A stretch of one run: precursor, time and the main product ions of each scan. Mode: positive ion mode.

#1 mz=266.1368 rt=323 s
167.059 <3.3>
185.071 <1.5>
206.084 <18.3>
207.090 <6.2>
219.092 <4.7>
220.098 <1.3>
235.087 <1.6>
247.087 <6.1>
248.092 <1.2>
266.136 <100.0>

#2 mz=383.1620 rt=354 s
253.099 <10.2>
383.161 <100.0>

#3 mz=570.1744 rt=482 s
303.112 <4.5>
570.174 <100.0>

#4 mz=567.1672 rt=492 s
107.049 <17.0>
158.118 <29.7>
176.128 <27.1>
210.095 <17.0>
238.089 <27.9>
460.160 <24.1>
508.172 <27.4>
548.190 <51.2>
549.196 <44.8>
567.165 <100.0>

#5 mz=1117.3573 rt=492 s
570.173 <100.0>
571.177 <24.9>
572.172 <13.7>
1117.355 <4.8>

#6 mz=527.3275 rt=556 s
256.170 <100.0>
257.173 <16.6>
272.165 <58.0>
273.168 <10.1>

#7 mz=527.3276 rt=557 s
256.170 <100.0>
257.173 <17.4>
272.164 <59.1>
273.168 <9.4>

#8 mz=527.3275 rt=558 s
256.169 <100.0>
257.172 <15.7>
272.164 <57.7>
273.167 <9.1>

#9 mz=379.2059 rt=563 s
267.081 <11.2>
268.089 <5.2>
379.205 <100.0>

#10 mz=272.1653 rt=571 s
130.066 <4.5>
144.081 <9.9>
158.061 <4.5>
172.076 <12.5>
173.084 <18.5>
184.076 <6.5>
186.092 <4.3>
198.093 <13.5>
212.107 <6.1>
272.165 <100.0>

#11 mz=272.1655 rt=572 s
144.080 <8.3>
172.076 <11.4>
173.083 <15.7>
174.090 <5.2>
184.075 <8.8>
198.090 <16.7>
212.107 <7.2>
272.165 <100.0>

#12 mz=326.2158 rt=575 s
194.063 <11.1>
195.070 <17.4>
196.076 <4.2>
212.073 <5.1>
213.081 <7.9>
308.204 <44.0>
309.207 <7.3>
310.202 <2.7>
324.199 <10.3>
326.214 <100.0>

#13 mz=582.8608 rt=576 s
376.259 <3.1>
395.232 <100.0>
395.734 <47.4>
396.234 <12.2>
404.238 <46.6>
404.740 <22.1>
405.241 <4.7>
582.856 <54.0>

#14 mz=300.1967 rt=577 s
173.083 <23.6>
174.091 <35.5>
175.093 <5.5>
184.075 <11.3>
186.091 <7.4>
197.083 <14.5>
198.091 <8.4>
210.091 <4.0>
211.100 <6.4>
213.079 <3.5>
282.185 <31.9>
283.189 <5.2>
298.181 <21.2>
300.196 <100.0>

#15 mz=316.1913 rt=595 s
173.084 <14.6>
174.055 <5.4>
176.072 <8.1>
184.076 <14.5>
188.070 <12.6>
189.079 <11.6>
196.075 <7.2>
198.090 <6.9>
200.072 <8.0>
202.086 <6.8>
210.093 <9.6>
214.088 <21.3>
298.179 <45.1>
299.184 <6.7>
300.197 <14.1>
316.191 <100.0>

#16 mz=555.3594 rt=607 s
270.185 <100.0>
271.189 <18.0>
286.180 <87.0>
287.184 <15.3>

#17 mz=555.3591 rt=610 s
270.186 <100.0>
271.190 <17.3>
286.181 <54.2>
287.184 <9.3>

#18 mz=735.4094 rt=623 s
321.205 <4.4>
437.161 <10.3>
437.194 <100.0>
438.198 <27.3>
439.202 <4.1>

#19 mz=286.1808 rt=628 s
144.045 <3.9>
146.060 <4.1>
158.061 <10.7>
159.068 <17.3>
160.075 <3.5>
162.056 <5.2>
172.075 <6.2>
173.083 <4.8>
175.062 <6.9>
183.069 <3.0>
184.076 <10.9>
198.091 <13.6>
199.095 <3.6>
212.108 <6.1>
238.253 <11.2>
284.200 <4.4>
284.260 <6.8>
286.180 <100.0>

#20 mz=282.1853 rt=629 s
144.080 <5.5>
167.143 <7.3>
173.084 <26.2>
184.076 <10.0>
186.091 <5.3>
196.077 <6.0>
197.084 <11.5>
198.091 <10.0>
224.107 <10.9>
238.253 <14.1>
282.185 <100.0>

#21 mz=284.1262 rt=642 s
158.061 <5.0>
159.067 <6.8>
173.084 <14.9>
183.066 <6.4>
184.076 <40.1>
185.080 <12.1>
196.076 <9.2>
197.082 <9.8>
198.090 <10.6>
199.097 <6.5>
210.091 <5.9>
282.185 <100.0>
284.125 <86.1>

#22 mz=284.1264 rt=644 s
158.060 <3.5>
159.068 <9.2>
160.036 <3.2>
165.089 <2.7>
172.075 <3.5>
173.083 <8.9>
183.068 <3.0>
184.076 <22.2>
185.081 <6.0>
196.075 <6.9>
197.083 <6.1>
198.091 <11.1>
210.091 <3.4>
224.108 <2.3>
282.185 <45.0>
284.125 <100.0>

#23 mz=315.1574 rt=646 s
176.071 <3.4>
184.076 <16.2>
185.081 <4.3>
196.075 <4.9>
198.092 <6.6>
282.185 <39.1>
283.188 <12.2>
315.157 <100.0>

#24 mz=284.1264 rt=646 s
71.086 <3.3>
85.101 <5.0>
120.044 <3.0>
141.164 <6.1>
159.068 <6.4>
160.037 <4.4>
173.084 <5.4>
174.055 <11.9>
184.076 <7.0>
198.092 <4.5>
282.185 <10.2>
284.125 <100.0>

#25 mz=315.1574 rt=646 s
184.075 <4.9>
196.077 <1.9>
282.185 <13.3>
283.190 <2.4>
315.156 <100.0>

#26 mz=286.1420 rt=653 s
86.097 <5.4>
159.068 <6.7>
173.083 <19.0>
184.075 <30.9>
185.079 <8.0>
186.089 <6.0>
198.092 <10.6>
199.096 <8.5>
284.200 <100.0>
286.141 <95.2>

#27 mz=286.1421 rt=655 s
86.096 <4.2>
132.101 <4.9>
158.059 <3.3>
159.068 <38.6>
160.036 <3.6>
160.071 <6.3>
172.076 <8.8>
173.083 <11.2>
184.075 <14.4>
185.083 <4.8>
198.091 <7.0>
199.099 <5.5>
284.201 <100.0>
286.141 <34.6>

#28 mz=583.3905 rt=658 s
284.201 <100.0>
285.204 <20.3>
300.196 <58.9>
301.199 <11.3>

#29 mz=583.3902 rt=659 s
284.202 <100.0>
285.204 <26.6>
300.196 <71.3>
301.199 <15.2>

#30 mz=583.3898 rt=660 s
284.202 <100.0>
285.205 <31.4>
300.197 <75.6>
301.200 <18.1>

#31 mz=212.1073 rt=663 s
144.082 <2.4>
154.067 <8.0>
168.082 <5.8>
173.084 <6.1>
183.070 <5.9>
184.076 <15.4>
196.077 <24.1>
197.084 <35.8>
198.090 <15.5>
210.093 <8.7>
212.108 <100.0>

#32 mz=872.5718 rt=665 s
306.184 <100.0>
307.187 <19.2>
324.195 <4.5>
589.378 <18.6>
590.381 <7.7>

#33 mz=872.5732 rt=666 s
306.184 <100.0>
307.187 <19.7>
324.194 <4.6>
589.377 <18.2>
590.380 <7.7>

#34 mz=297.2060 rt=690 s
144.080 <26.8>
159.068 <21.4>
172.075 <74.7>
173.084 <100.0>
184.077 <37.4>
186.091 <34.2>
198.092 <48.7>
212.110 <33.0>
279.197 <45.1>

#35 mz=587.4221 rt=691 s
284.200 <5.2>
286.217 <100.0>
287.221 <18.7>
302.212 <57.9>
303.214 <11.1>

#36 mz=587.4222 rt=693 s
284.201 <3.2>
286.217 <100.0>
287.221 <20.5>
300.196 <3.1>
302.212 <54.1>
303.216 <13.1>

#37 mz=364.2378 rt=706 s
131.002 <100.0>
149.013 <15.5>
165.018 <8.8>
305.175 <43.0>
327.254 <9.7>
364.238 <37.2>

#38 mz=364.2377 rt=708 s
112.992 <10.5>
131.002 <100.0>
149.013 <22.8>
165.019 <6.1>
305.176 <26.1>
364.237 <70.3>

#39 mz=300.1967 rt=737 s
144.080 <8.0>
172.076 <12.4>
173.084 <25.9>
174.089 <10.1>
176.071 <8.6>
184.076 <11.2>
186.091 <6.1>
198.091 <11.7>
212.108 <5.1>
298.217 <26.6>
300.195 <100.0>

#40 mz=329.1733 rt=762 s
144.080 <14.0>
172.077 <17.0>
173.083 <28.8>
184.077 <9.0>
198.091 <19.6>
329.172 <100.0>

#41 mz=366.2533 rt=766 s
93.055 <9.4>
112.990 <11.2>
131.002 <100.0>
149.012 <23.3>
209.084 <7.4>
287.114 <9.4>
329.235 <26.0>
329.269 <10.6>
329.736 <8.8>
366.252 <64.3>

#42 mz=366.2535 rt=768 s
93.055 <16.6>
131.002 <100.0>
149.012 <16.3>
366.253 <58.9>

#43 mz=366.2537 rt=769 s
93.055 <17.1>
131.002 <57.9>
149.012 <10.7>
329.234 <15.0>
366.253 <100.0>

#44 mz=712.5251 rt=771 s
329.234 <6.8>
365.176 <5.6>
366.253 <39.0>
366.755 <16.9>
367.255 <5.4>
369.261 <100.0>
370.234 <3.2>
370.265 <15.4>
539.387 <26.1>
539.888 <20.2>
540.389 <7.0>

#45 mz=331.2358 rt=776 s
121.076 <23.2>
122.082 <7.6>
146.084 <5.2>
149.071 <51.0>
164.094 <19.3>
329.172 <17.7>
329.267 <19.4>
331.235 <100.0>

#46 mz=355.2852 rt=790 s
81.070 <4.5>
95.085 <8.2>
109.102 <4.3>
172.077 <4.3>
173.083 <6.0>
174.090 <3.1>
176.071 <4.3>
186.092 <3.5>
198.092 <5.3>
300.196 <100.0>
301.200 <16.8>
355.284 <40.3>

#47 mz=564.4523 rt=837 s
97.100 <3.6>
223.101 <4.9>
237.116 <3.3>
255.128 <3.5>
265.184 <3.7>
283.194 <9.3>
293.179 <4.9>
295.225 <30.5>
301.206 <5.8>
311.189 <15.0>
329.200 <10.1>
347.211 <5.6>
428.332 <100.0>
428.834 <50.1>
429.336 <15.1>
429.837 <3.6>

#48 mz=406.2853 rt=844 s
131.002 <100.0>
149.012 <29.1>
223.047 <10.6>
406.283 <54.5>

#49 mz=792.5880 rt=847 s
223.049 <6.9>
406.284 <27.6>
406.785 <15.9>
407.288 <4.6>
409.293 <100.0>
410.296 <16.3>
599.435 <24.4>
599.936 <20.4>
600.438 <9.8>
600.939 <3.0>

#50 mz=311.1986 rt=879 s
85.101 <4.3>
109.101 <3.7>
311.198 <100.0>

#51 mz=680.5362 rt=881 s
231.143 <7.7>
350.258 <46.9>
350.759 <20.3>
351.261 <5.2>
353.266 <100.0>
354.270 <14.6>
515.395 <20.9>
515.897 <13.9>
516.399 <4.8>

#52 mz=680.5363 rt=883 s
231.143 <8.2>
350.258 <48.6>
350.760 <20.3>
351.261 <5.4>
353.266 <100.0>
354.270 <14.6>
515.396 <20.8>
515.898 <13.5>
516.399 <5.3>

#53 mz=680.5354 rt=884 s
231.143 <8.3>
350.257 <43.9>
350.760 <18.2>
351.260 <4.2>
353.266 <100.0>
354.269 <15.6>
515.394 <18.6>
515.896 <12.3>
516.397 <4.8>

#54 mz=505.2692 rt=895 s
123.118 <7.7>
124.112 <25.1>
136.052 <100.0>
137.056 <5.5>
138.049 <15.1>
505.268 <37.8>

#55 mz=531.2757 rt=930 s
119.086 <100.0>
120.089 <8.9>
133.065 <11.2>
263.128 <4.9>
531.273 <10.1>

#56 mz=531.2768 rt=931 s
91.054 <4.0>
119.086 <100.0>
120.089 <11.1>
133.065 <12.0>
135.081 <3.5>
263.128 <4.4>
531.273 <6.8>

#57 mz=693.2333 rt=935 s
167.145 <3.9>
365.171 <4.9>
366.178 <4.0>
503.251 <3.0>
519.245 <4.9>
547.242 <21.4>
548.246 <4.7>
583.219 <4.2>
593.283 <2.8>
621.279 <14.7>
622.283 <4.7>
657.255 <5.0>
691.312 <9.0>
693.231 <100.0>

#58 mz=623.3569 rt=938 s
243.063 <5.7>
328.165 <3.9>
540.008 <4.1>
623.355 <100.0>

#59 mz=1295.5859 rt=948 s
637.305 <11.9>
638.308 <5.2>
659.287 <100.0>
660.290 <33.8>
661.295 <7.1>
974.936 <4.0>
975.452 <4.3>
977.435 <11.5>
977.936 <12.1>
978.439 <6.1>
1292.578 <5.4>
1293.079 <14.3>
1293.583 <14.1>
1295.582 <42.5>

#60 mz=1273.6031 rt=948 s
581.242 <13.9>
582.246 <4.3>
637.305 <100.0>
638.308 <34.3>
639.311 <6.6>
1273.600 <46.0>

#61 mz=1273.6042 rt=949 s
581.242 <13.7>
582.246 <4.2>
637.305 <100.0>
638.308 <35.4>
639.311 <6.8>
1273.599 <45.6>

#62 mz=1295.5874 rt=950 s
637.304 <12.4>
638.307 <5.5>
659.286 <100.0>
660.289 <35.5>
661.293 <7.4>
974.950 <4.0>
975.453 <3.7>
977.433 <13.5>
977.935 <14.0>
978.437 <7.4>
978.938 <3.5>
1292.573 <3.9>
1293.083 <11.6>
1293.584 <12.0>
1295.581 <40.5>

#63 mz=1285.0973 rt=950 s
581.241 <11.5>
637.305 <100.0>
638.308 <36.9>
639.312 <10.2>
654.331 <3.1>
659.287 <68.0>
660.289 <21.2>
661.295 <4.3>
966.439 <10.2>
966.944 <11.2>
967.445 <7.5>
1273.602 <41.5>
1274.603 <31.9>
1275.606 <11.9>
1276.605 <3.4>
1285.090 <26.7>

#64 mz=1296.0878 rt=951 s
637.306 <5.0>
659.286 <100.0>
659.787 <3.8>
660.290 <35.9>
661.293 <7.2>
977.434 <14.5>
977.936 <15.7>
978.438 <9.1>
978.941 <3.5>
1293.590 <3.6>
1296.085 <28.5>

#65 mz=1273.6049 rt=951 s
581.242 <13.8>
582.245 <5.2>
637.305 <100.0>
638.309 <34.3>
639.312 <5.9>
1273.601 <61.7>

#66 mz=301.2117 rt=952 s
258.252 <4.4>
301.211 <100.0>

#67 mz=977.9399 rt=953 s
637.304 <7.1>
659.287 <100.0>
660.290 <32.3>
661.291 <7.2>
974.948 <4.3>
975.451 <4.4>
975.959 <3.3>
977.936 <72.7>

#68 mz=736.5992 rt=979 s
245.159 <3.4>
378.289 <31.3>
378.791 <14.5>
379.292 <4.6>
381.297 <100.0>
382.301 <17.5>
557.442 <15.1>
557.943 <10.9>
558.445 <4.0>

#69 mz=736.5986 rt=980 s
245.158 <3.4>
378.290 <28.2>
378.791 <14.6>
379.293 <4.1>
381.298 <100.0>
382.301 <17.4>
557.442 <15.0>
557.944 <11.5>
558.443 <3.4>

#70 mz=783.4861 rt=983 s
195.002 <6.0>
265.179 <5.3>
267.194 <6.4>
315.106 <44.2>
316.112 <4.9>
333.116 <7.4>
423.345 <26.3>
424.352 <5.7>
491.370 <20.8>
492.374 <6.8>
559.310 <3.8>
637.428 <5.8>
783.485 <100.0>

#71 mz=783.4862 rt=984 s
195.003 <6.2>
265.180 <6.6>
315.104 <41.2>
316.107 <4.7>
423.345 <11.8>
491.372 <23.2>
492.372 <6.2>
637.431 <7.9>
783.483 <100.0>

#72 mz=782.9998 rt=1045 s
85.029 <69.2>
111.045 <42.9>
129.055 <100.0>
147.065 <55.3>
209.190 <54.1>
227.201 <97.3>
293.124 <68.7>
471.403 <89.2>
472.407 <35.8>
782.989 <45.5>

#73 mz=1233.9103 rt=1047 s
111.044 <7.9>
191.179 <15.6>
209.190 <48.4>
227.201 <100.0>
228.204 <16.9>
245.210 <14.1>
275.112 <4.6>
293.122 <25.4>
471.404 <40.8>
472.407 <11.4>

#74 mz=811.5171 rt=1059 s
293.211 <9.2>
315.106 <38.3>
316.108 <5.6>
333.116 <6.9>
519.403 <21.6>
520.407 <8.0>
585.323 <8.2>
665.461 <5.2>
811.519 <100.0>

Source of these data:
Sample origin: Burkholderia
Acquired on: impact
Time: 24 h
Extract: ethyl acetate
Medium: LB
Strain: Burkholderia multivorans CF-1
Project: Burkholderia trimethoprim LB
MassIVE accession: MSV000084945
